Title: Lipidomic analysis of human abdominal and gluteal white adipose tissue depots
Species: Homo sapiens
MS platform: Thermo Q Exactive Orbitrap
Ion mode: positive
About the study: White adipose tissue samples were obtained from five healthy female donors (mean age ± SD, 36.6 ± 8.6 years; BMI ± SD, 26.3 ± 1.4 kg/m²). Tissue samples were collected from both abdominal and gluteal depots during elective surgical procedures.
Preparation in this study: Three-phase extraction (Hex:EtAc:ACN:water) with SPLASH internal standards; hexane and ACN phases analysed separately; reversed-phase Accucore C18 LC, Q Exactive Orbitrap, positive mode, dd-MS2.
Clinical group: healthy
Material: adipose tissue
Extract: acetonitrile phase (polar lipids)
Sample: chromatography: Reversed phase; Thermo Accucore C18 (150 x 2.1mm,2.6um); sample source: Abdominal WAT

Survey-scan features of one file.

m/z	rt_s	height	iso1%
734.4980	499	2.2e5	-
462.3625	499	2.2e5	-
879.5775	499	1.4e5	-
445.3362	499	1.2e5	-
601.5235	499	1.0e5	-
490.3942	499	1.0e5	-
475.3799	499	7.4e4	-
654.2486	499	6.9e4	-
355.0706	499	6.9e4	-
409.2724	499	6.0e4	-
784.5141	502	3.4e5	51
852.5585	502	1.2e5	-
765.5145	504	1.3e5	-
372.1367	504	1.0e5	-
497.3614	504	9.4e4	-
628.4986	504	5.4e4	-
546.4893	507	2.2e5	38
372.0667	507	7.0e4	-
365.2780	507	6.2e4	-
776.5799	507	6.1e4	-
308.2802	507	6.0e4	-
483.8434	507	4.7e4	-
576.4668	510	4.0e5	38
569.3646	510	2.5e5	37
738.5444	510	1.9e5	40
808.5166	510	1.4e5	-
701.6114	510	1.1e5	-
742.5392	510	8.5e4	-
395.2890	510	6.0e4	-
356.3895	510	5.5e4	-
260.1577	510	5.1e4	-
770.8518	510	4.8e4	-
601.4409	510	4.6e4	-
782.4962	512	3.9e5	45
569.3859	512	3.6e5	32
564.4303	512	2.4e5	36
791.5298	512	2.4e5	-
804.4770	512	2.0e5	-
859.5165	512	1.0e5	-
592.4613	512	9.1e4	-
585.3599	512	8.2e4	-
408.2861	512	7.1e4	-
802.5362	512	6.4e4	-
856.5854	512	5.6e4	-
384.7728	512	5.2e4	-
561.8661	512	4.6e4	-
978.8347	515	3.3e5	60
971.7322	515	3.1e5	52
999.7660	515	1.8e5	-
301.2935	515	6.1e4	-
328.3215	515	5.5e4	-
505.3520	515	5.1e4	-
376.2703	515	4.2e4	-
469.3938	518	7.1e4	-
283.2271	518	5.6e4	-
363.3110	518	5.6e4	-
788.5620	520	1.8e5	-
337.2356	520	5.7e4	-
338.3423	520	4.8e4	-
420.2966	520	4.2e4	-
752.5213	523	2.8e5	47
828.5528	523	1.8e5	52
764.5586	523	9.6e4	-
874.5571	523	8.1e4	-
374.0638	523	6.6e4	-
362.8664	523	4.5e4	-
890.5770	526	2.9e5	-
792.5792	526	2.0e5	-
494.5670	526	1.9e5	39
339.2898	526	1.9e5	-
615.4881	526	5.1e4	-
1194.8209	528	5.4e5	74
810.5295	528	2.7e5	44
755.5599	528	1.8e5	-
698.5008	528	1.3e5	-
851.7909	528	6.1e4	-
760.8236	528	5.4e4	-
507.1391	528	5.3e4	-
824.7697	528	4.6e4	-
727.5785	531	1.0e5	-
336.1293	531	8.5e4	-
629.5560	531	6.3e4	-
291.1953	531	5.4e4	-
341.2691	531	4.9e4	-
557.4460	531	4.8e4	-
292.8639	531	4.3e4	-
742.5624	534	2.9e5	-
409.3112	534	1.2e5	-
538.5572	534	6.9e4	-
479.2628	534	5.7e4	-
562.8185	534	5.6e4	-
281.2117	534	5.2e4	-
396.9076	534	5.0e4	-
302.2332	534	4.5e4	-
443.8331	534	4.4e4	-
481.4740	536	1.1e5	-
417.3467	536	7.4e4	-
511.3777	536	5.5e4	-
677.5604	539	4.2e5	42
802.5371	539	3.2e5	55
651.8680	539	8.4e4	-
571.4618	539	8.0e4	-
560.8732	539	5.8e4	-
427.6000	539	5.5e4	-
385.2351	539	5.0e4	-
504.3901	539	4.9e4	-
314.2777	539	4.7e4	-
634.8774	542	1.4e5	-
714.5078	542	1.0e5	-
812.5449	542	9.7e4	-
709.8264	542	6.3e4	-
256.9626	542	5.8e4	-
640.8358	542	5.2e4	-
464.8956	542	4.9e4	-
688.5270	544	1.1e5	-
410.8572	544	9.7e4	-
427.8475	544	5.8e4	-
328.2571	544	5.2e4	-
651.3365	544	5.2e4	-
262.8884	544	5.0e4	-
711.5421	547	5.2e5	44
498.9025	547	3.2e5	-
692.5241	547	3.2e5	40
624.8487	547	1.1e5	-
702.8651	547	8.5e4	-
770.8521	547	5.9e4	-
391.1079	547	5.7e4	-
383.3318	547	5.6e4	-
342.8693	547	4.5e4	-
301.9008	547	4.4e4	-
335.1260	550	4.2e5	-
294.9396	550	1.5e5	-
774.5275	550	1.4e5	-
311.9297	550	9.9e4	-
721.5867	550	9.8e4	-
692.8363	550	7.2e4	-
257.1370	550	6.9e4	-
385.1547	550	6.7e4	-
526.3623	550	6.6e4	-
378.9013	550	6.1e4	-
307.8573	550	6.0e4	-
284.9105	550	5.9e4	-
452.2346	550	5.7e4	-
349.0607	550	5.4e4	-
337.2356	550	5.4e4	-
375.8448	550	5.4e4	-
546.8325	550	5.3e4	-
295.2125	550	5.3e4	-
566.8901	552	2.3e5	-
299.1108	552	1.6e5	-
764.5262	552	1.3e5	-
270.9782	552	1.0e5	-
481.2853	552	6.1e4	-
858.5269	555	3.4e5	57
738.5087	555	3.1e5	-
880.5924	555	2.5e5	-
425.2157	555	1.7e5	-
459.3837	555	1.1e5	-
786.6017	558	7.4e4	-
714.5442	560	3.8e5	34
822.6020	560	3.4e5	56
715.5764	560	2.8e5	43
719.5710	560	2.6e5	-
794.5694	560	1.3e5	74
631.4926	560	1.1e5	-
782.6105	560	1.1e5	-
642.5323	560	8.5e4	-
488.3596	560	7.3e4	-
261.0928	560	7.1e4	-
373.2956	560	6.0e4	-
316.2124	560	5.8e4	-
771.5734	563	4.3e5	26
804.5523	563	4.3e5	53
1067.5047	563	3.2e5	53
854.5690	563	3.0e5	44
1024.6793	563	2.8e5	-
930.5869	563	2.7e5	-
796.6305	563	2.5e5	45
266.1730	563	2.3e5	-
1016.5070	563	2.2e5	-
341.3057	563	2.2e5	-
740.5246	563	2.0e5	56
955.7587	563	1.9e5	63
533.4186	563	1.8e5	-
950.8027	563	1.4e5	-
507.4030	563	1.4e5	-
1135.4915	563	1.3e5	-
626.5374	563	1.2e5	-
273.2624	563	1.1e5	-
257.0997	563	9.9e4	-
281.1749	563	8.9e4	-
362.2907	563	7.9e4	-
674.4127	563	7.5e4	-
838.7489	563	7.3e4	-
299.2223	563	7.1e4	-
770.6115	563	7.0e4	-
448.3512	563	6.9e4	-
530.4420	563	6.6e4	-
270.3160	563	6.2e4	-
558.4735	566	4.8e5	33
